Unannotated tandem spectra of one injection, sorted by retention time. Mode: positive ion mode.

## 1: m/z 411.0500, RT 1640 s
m/z       height %
===================
216.9442  100
329.2452  12
355.2172  15
393.2197  8

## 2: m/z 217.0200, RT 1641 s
m/z       height %
===================
121.1356  9
129.0274  8
133.0135  6
155.0240  86
157.1893  90
158.1961  33
161.1085  11
173.0721  97
175.0593  28
176.0349  76
185.1630  8
198.1501  7
199.1415  100
200.0005  13

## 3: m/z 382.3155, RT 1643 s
m/z       height %
===================
103.0262  81
175.0655  50
311.2675  8
319.2161  7
322.0858  14
323.2672  100
324.1479  13
337.2755  42
338.2322  11
340.3217  11
341.2204  35
347.2173  9
364.2108  64
365.2496  23

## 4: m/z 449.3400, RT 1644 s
m/z       height %
===================
290.3305  7
313.3091  8
329.2778  6
386.2699  8
387.4562  7
389.3027  15
391.1998  9
393.1831  7
403.1755  10
404.2973  33
430.7774  12
431.4569  100
432.3629  19
433.1849  8

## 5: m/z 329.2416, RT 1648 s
m/z       height %
===================
175.0622  9
176.9818  7
187.1927  3
197.1144  5
250.9544  53
251.8775  3
252.9768  100
255.1632  11
268.3005  15
269.1748  5
283.2928  3
284.2724  6
311.1002  36
312.1363  9

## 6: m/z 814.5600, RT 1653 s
m/z       height %
===================
183.9715  13
628.7063  6
629.5763  100
673.5077  3
796.5626  75
797.4978  3

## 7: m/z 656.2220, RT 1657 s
m/z       height %
===================
207.0256  7
222.9805  26
280.9807  4
297.0525  3
355.0736  39
371.0472  100
389.1275  4
429.0619  5
445.1338  47
575.4529  3
593.2411  29
638.5854  8
639.4466  4

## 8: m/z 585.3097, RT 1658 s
m/z       height %
===================
194.9551  100
229.1078  12
413.2547  11
522.4567  24
523.5112  11
525.3879  19
526.3444  14
527.4008  22
539.7032  15
540.5453  26
549.4065  13
566.5692  22
567.3875  78
568.4579  36

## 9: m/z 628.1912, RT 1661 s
m/z       height %
===================
269.2557  8
341.3075  100
342.3190  27
355.2197  9
370.9992  9
445.2187  12
547.4691  9
564.8242  14
565.5089  18
570.2479  9
583.4957  12
609.6381  12
610.5299  37
611.5875  19

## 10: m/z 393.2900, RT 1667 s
m/z       height %
===================
113.0524  38
114.1344  24
148.9164  68
149.9118  71
150.9441  53
154.9307  16
166.9801  14
168.0123  14
262.0570  15
263.1469  22
279.0755  21
280.0953  69
281.1258  100
375.2708  35

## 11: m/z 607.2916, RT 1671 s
m/z       height %
===================
216.9514  14
323.1847  19
413.2333  100
589.4709  3

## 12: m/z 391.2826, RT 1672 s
m/z       height %
===================
113.0710  33
148.9735  98
166.9557  19
261.0006  23
279.0983  100

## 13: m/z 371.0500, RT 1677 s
m/z       height %
===================
128.9281  13
146.9630  10
194.9442  26
241.1107  15
259.0979  39
269.0210  5
295.0321  15
311.1717  27
312.2437  6
325.2948  6
326.2217  3
328.9642  100
353.2114  27
355.1338  34

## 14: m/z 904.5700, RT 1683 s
m/z       height %
===================
620.2756  15
719.6638  42
782.7280  14
817.4908  93
818.6050  21
819.6799  24
842.2634  14
844.5909  21
845.7097  23
846.6405  13
861.9229  15
870.8137  18
886.7297  100
887.7618  54

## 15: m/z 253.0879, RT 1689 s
m/z       height %
===================
151.1453  9
161.1252  5
169.0551  4
175.1426  4
179.1710  7
193.0460  22
195.0527  44
197.1438  8
207.1749  9
211.0651  74
217.1774  21
225.2567  4
235.1776  100
236.2121  10

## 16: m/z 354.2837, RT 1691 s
m/z       height %
===================
103.0549  100
175.0498  78
309.1877  4
336.1208  10
337.1837  38

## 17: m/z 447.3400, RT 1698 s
m/z       height %
===================
99.1330   16
141.0612  82
149.0430  10
167.0823  5
289.0780  100
307.1823  45
335.3188  11
384.2648  6
387.2496  5
389.3219  7
402.2842  7
429.3029  42
430.3087  7
431.1665  59

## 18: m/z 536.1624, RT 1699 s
m/z       height %
===================
147.0651  3
149.0441  58
167.0546  13
221.0832  13
223.0624  10
225.0421  5
239.0935  6
281.0498  78
299.0604  100
326.9644  7
341.0160  10
344.9746  28
359.0269  15
415.0347  44

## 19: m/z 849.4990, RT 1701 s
m/z       height %
===================
293.2304  16
311.2036  16
341.3718  13
385.2738  84
439.4629  18
440.3962  11
534.2313  24
580.4294  13
664.6641  16
695.6368  12
757.5326  17
775.5769  18
791.7029  11
831.6605  100

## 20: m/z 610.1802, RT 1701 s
m/z       height %
===================
149.0441  19
167.0548  4
221.0832  30
239.0936  14
266.9970  5
281.0499  16
285.0083  39
299.0602  23
344.9754  6
355.0681  100
400.9825  13
415.0346  9
418.9939  8

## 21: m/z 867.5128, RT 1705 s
m/z       height %
===================
385.3393  39
506.3146  12
593.4547  9
681.8362  9
682.7114  61
695.6168  16
769.6741  10
780.6099  14
782.7310  12
807.5048  10
809.8524  9
823.6461  10
849.5830  100
850.6141  9

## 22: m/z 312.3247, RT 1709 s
m/z       height %
===================
164.0431  7
206.2445  6
227.2225  7
252.1954  27
253.1372  13
254.2819  8
256.0847  7
257.1124  9
267.0326  27
268.0992  9
270.3062  10
276.2589  18
294.2848  100
295.1920  27

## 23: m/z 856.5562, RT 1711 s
m/z       height %
===================
184.0224  9
306.0553  4
671.6184  24
728.5775  4
769.4740  100
770.3912  6
820.6456  7
838.6423  79
839.4352  4

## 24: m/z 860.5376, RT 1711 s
m/z       height %
===================
95.0851   7
120.9660  21
124.9986  5
146.9813  7
184.0722  100
185.0754  6
207.9968  61
217.8097  4
340.2036  4
489.2283  5
675.5265  12
677.4719  20
773.4963  11
791.8293  5

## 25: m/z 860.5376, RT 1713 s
m/z       height %
===================
184.0018  7
207.9938  8
653.6817  10
675.5940  100
677.7482  10
719.6715  12
772.5818  8
773.5659  52
801.5608  49
817.4600  10
824.5066  12
828.6583  6
842.6372  62
843.6912  17

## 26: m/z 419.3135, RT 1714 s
m/z       height %
===================
85.0832   11
127.0052  52
148.9670  10
265.2305  13
275.0476  100
293.1565  36
331.2702  4
356.0391  4
359.3848  10
361.1679  6
363.2585  7
374.2888  11
401.3231  27
402.2139  9

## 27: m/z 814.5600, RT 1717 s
m/z       height %
===================
183.9868  8
628.8623  7
629.5941  100
673.5222  12
674.4828  11
714.4968  27
796.5503  25

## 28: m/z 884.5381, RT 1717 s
m/z       height %
===================
184.0723  100
197.2211  4
203.0339  4
207.9950  5
265.9318  4
317.3398  4
461.9491  5
465.2329  6
506.8739  4
513.2302  17
684.3366  5
692.8501  5
774.2966  4
797.5020  99

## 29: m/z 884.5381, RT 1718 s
m/z       height %
===================
184.0322  3
624.6807  5
681.6370  4
699.6759  31
712.7317  3
797.5734  100
821.7775  3
822.7324  4
824.6221  4
825.7288  4
848.6636  7
852.7861  5
866.5906  42
867.7216  3

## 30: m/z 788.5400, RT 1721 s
m/z       height %
===================
183.9952  13
603.5725  100
770.5781  10

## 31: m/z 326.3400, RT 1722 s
m/z       height %
===================
163.1113  9
174.9264  15
250.9604  100
256.2341  7
266.1551  9
267.2301  10
281.1240  40
284.1762  7
290.2249  12
291.3583  7
294.3608  6
298.3045  9
308.2424  84
309.1918  20

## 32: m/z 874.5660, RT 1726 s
m/z       height %
===================
575.5067  7
662.5066  8
689.6647  100
733.5729  8
756.6138  7
787.6166  20
814.5103  6
815.6169  10
816.7323  8
824.7703  10
838.7048  12
842.6722  8
856.5421  49
857.6226  12

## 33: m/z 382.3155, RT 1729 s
m/z       height %
===================
103.0435  100
175.0719  60
222.2772  5
266.3055  3
306.1151  4
322.2421  5
323.3268  8
324.3470  3
337.3199  28
346.3008  5
347.2924  5
364.3729  37
365.2354  21
365.8486  3

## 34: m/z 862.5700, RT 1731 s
m/z       height %
===================
208.0418  12
461.2706  19
509.2096  21
592.1661  67
593.2743  100
649.3634  22
655.6515  18
677.5845  90
775.6271  57
788.5986  10
802.9655  11
803.6266  33
826.7692  10
844.5953  49

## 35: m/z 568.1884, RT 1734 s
m/z       height %
===================
355.1103  3
371.0868  46
481.3238  4
483.3095  3
503.2592  3
505.5066  17
508.3550  4
510.4425  3
518.4747  7
519.1898  100
523.4005  21
549.6488  6
550.4055  15
551.5232  8

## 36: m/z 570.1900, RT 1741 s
m/z       height %
===================
371.1136  7
372.0071  5
373.1187  22
385.3144  6
483.2716  5
489.4370  7
505.1793  3
507.3987  8
509.9081  5
520.2606  11
521.1190  100
525.3737  9
552.3508  24
553.4283  10

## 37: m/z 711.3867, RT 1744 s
m/z       height %
===================
203.1444  8
435.3381  9
526.3311  11
611.2885  11
613.5829  34
630.2472  12
648.5109  17
651.6160  8
653.4238  100
665.3094  9
666.3832  9
667.4030  20
693.4987  49
694.4296  15

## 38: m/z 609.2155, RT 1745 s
m/z       height %
===================
415.3365  16
467.2184  13
469.4776  16
527.3544  14
545.4918  13
546.4843  13
548.6628  17
549.4339  27
551.3876  24
563.6630  19
573.5856  23
590.6371  62
591.5490  100
592.4873  28

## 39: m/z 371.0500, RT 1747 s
m/z       height %
===================
116.9675  16
195.0349  100
268.9485  9
285.0081  6
310.9955  10
329.0059  11
353.0421  5
355.0682  7
371.0530  5

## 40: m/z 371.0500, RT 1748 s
m/z       height %
===================
128.9930  11
147.0189  9
195.0033  7
241.1254  12
259.1557  32
294.9920  4
311.0917  6
329.0202  35
353.1525  8
355.0578  100

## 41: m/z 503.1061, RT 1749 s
m/z       height %
===================
147.0644  7
149.0441  100
167.0546  24
221.0832  18
239.0937  10
281.0498  56
299.0603  76
326.9644  10
341.0168  12
344.9744  43
348.3611  4
359.0263  18
415.0346  40

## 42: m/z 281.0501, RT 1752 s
m/z       height %
===================
104.9918  1
109.1005  1
137.0815  1
161.0811  1
179.0918  2
221.1387  3
265.0183  13
266.9978  3
281.0498  100

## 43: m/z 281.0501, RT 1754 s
m/z       height %
===================
113.1025  4
149.1277  5
151.1241  6
163.0815  4
189.2317  3
207.1267  5
221.1229  38
223.1698  10
225.1706  4
239.1695  5
245.2318  13
253.2921  4
263.2416  100
264.2920  8

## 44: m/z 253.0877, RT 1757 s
m/z       height %
===================
151.1094  4
165.1290  5
179.0814  6
181.1050  3
193.0391  22
194.9792  74
197.1468  11
207.1536  12
209.0382  5
210.9846  84
217.1697  18
225.2021  6
235.1290  100
235.8353  10

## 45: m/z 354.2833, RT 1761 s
m/z       height %
===================
103.0525  100
175.0905  80
266.9580  13
309.2530  4
336.2264  8
337.2091  36

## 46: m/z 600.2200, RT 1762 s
m/z       height %
===================
359.0966  5
371.1589  4
372.1697  4
373.2138  17
374.1093  13
375.2197  19
519.4471  4
522.0602  15
523.1431  100
537.5728  6
555.5326  5
581.9267  5
582.5545  8
583.4494  10

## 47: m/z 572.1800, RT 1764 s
m/z       height %
===================
373.2660  20
375.2495  17
387.3877  22
467.2903  18
491.4696  13
509.5328  27
523.2053  70
526.5529  18
528.5187  15
544.4275  17
553.5927  18
554.5069  100
555.5302  44
563.4312  36

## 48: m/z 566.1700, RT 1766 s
m/z       height %
===================
184.0157  21
298.9293  5
371.0740  5
372.0751  13
468.4832  4
503.3129  15
507.3405  3
520.5251  6
521.2181  40
547.4901  5
548.4282  100
549.6447  7

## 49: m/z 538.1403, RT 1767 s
m/z       height %
===================
281.0023  7
282.1154  4
283.0613  11
475.3703  4
493.4631  5
505.1113  35
519.7242  4
521.0855  100

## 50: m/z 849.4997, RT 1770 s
m/z       height %
===================
293.2877  16
311.2725  16
385.2589  99
552.2469  15
567.3381  18
608.3077  12
664.4253  28
695.6429  11
775.6343  15
789.5128  16
791.6831  10
817.5017  11
831.6593  100
832.6420  12

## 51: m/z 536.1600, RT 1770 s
m/z       height %
===================
149.0440  60
167.0544  13
221.0833  12
223.0622  10
225.0415  6
239.0934  7
281.0497  75
299.0602  100
326.9637  7
341.0161  10
344.9743  28
359.0265  15
415.0345  38

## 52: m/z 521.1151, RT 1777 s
m/z       height %
===================
222.9814  29
281.0204  70
283.1434  8
297.0370  33
299.0921  24
366.4541  23
367.4340  7
461.4914  14
463.2855  10
476.4555  9
502.4091  92
503.4431  100
504.5129  18
505.2228  24

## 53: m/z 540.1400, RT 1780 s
m/z       height %
===================
283.0844  12
285.0856  7
437.2048  6
459.4903  6
476.5248  6
477.5117  40
479.4299  8
482.5080  12
495.4367  36
505.2741  7
507.1580  29
521.5645  16
522.4720  32
523.3033  100

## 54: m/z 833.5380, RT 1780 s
m/z       height %
===================
149.0444  6
155.0094  5
163.1111  5
184.0723  100
185.0761  8
195.1004  6
219.1733  50
221.0830  6
281.0483  7
285.0080  4
299.0613  5
355.0678  13
356.0710  8
746.4743  14

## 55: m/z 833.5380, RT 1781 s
m/z       height %
===================
219.0779  22
281.0550  16
355.0532  53
356.0963  30
648.6039  40
649.5887  23
704.4969  15
746.6152  27
747.5205  100
760.4646  21
770.6771  17
774.6304  17
815.6027  22
816.4650  17

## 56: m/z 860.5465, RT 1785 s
m/z       height %
===================
120.9654  16
184.0723  100
207.9968  75
367.6851  5
445.1487  5
568.4034  5
653.5464  12
675.5238  27
677.4716  14
738.3481  5
754.9426  5
773.5051  24
801.4510  6
845.4203  5

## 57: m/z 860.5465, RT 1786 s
m/z       height %
===================
208.0319  8
653.6790  9
657.6404  6
675.6118  100
719.6604  9
720.6172  7
762.7264  10
773.6113  61
801.5204  16
817.6521  7
824.7576  15
828.7115  8
842.6526  84
843.7030  9

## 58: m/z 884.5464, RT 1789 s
m/z       height %
===================
227.2010  12
529.2806  4
600.2086  4
624.7045  6
699.7219  24
706.6064  4
797.5619  100
798.3569  17
824.6843  5
825.6360  12
839.3959  9
848.7111  9
852.6201  6
866.6757  35

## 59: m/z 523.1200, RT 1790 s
m/z       height %
===================
223.0711  11
282.0504  11
283.0750  18
299.0769  14
459.3150  22
460.3872  15
463.2423  16
477.4754  24
478.3722  12
481.2092  13
487.5607  16
504.4315  57
505.4299  100
506.4043  17

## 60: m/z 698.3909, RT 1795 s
m/z       height %
===================
184.0680  14
295.2041  18
369.2420  14
513.4573  19
557.5702  39
563.5593  12
574.6227  21
600.5958  37
635.6579  18
642.4646  16
653.2700  23
655.3223  12
680.5144  100
681.4626  21

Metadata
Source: Mus musculus
Instrument: LTQ Orbitrap Velos
Sample: time: 4 days; method: lipidomics LC-MS/MS positive mode, LTQ Orbitrap Velos; material: lung
Data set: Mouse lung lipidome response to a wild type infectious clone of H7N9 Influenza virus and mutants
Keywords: omics, lipidomics, H7N9
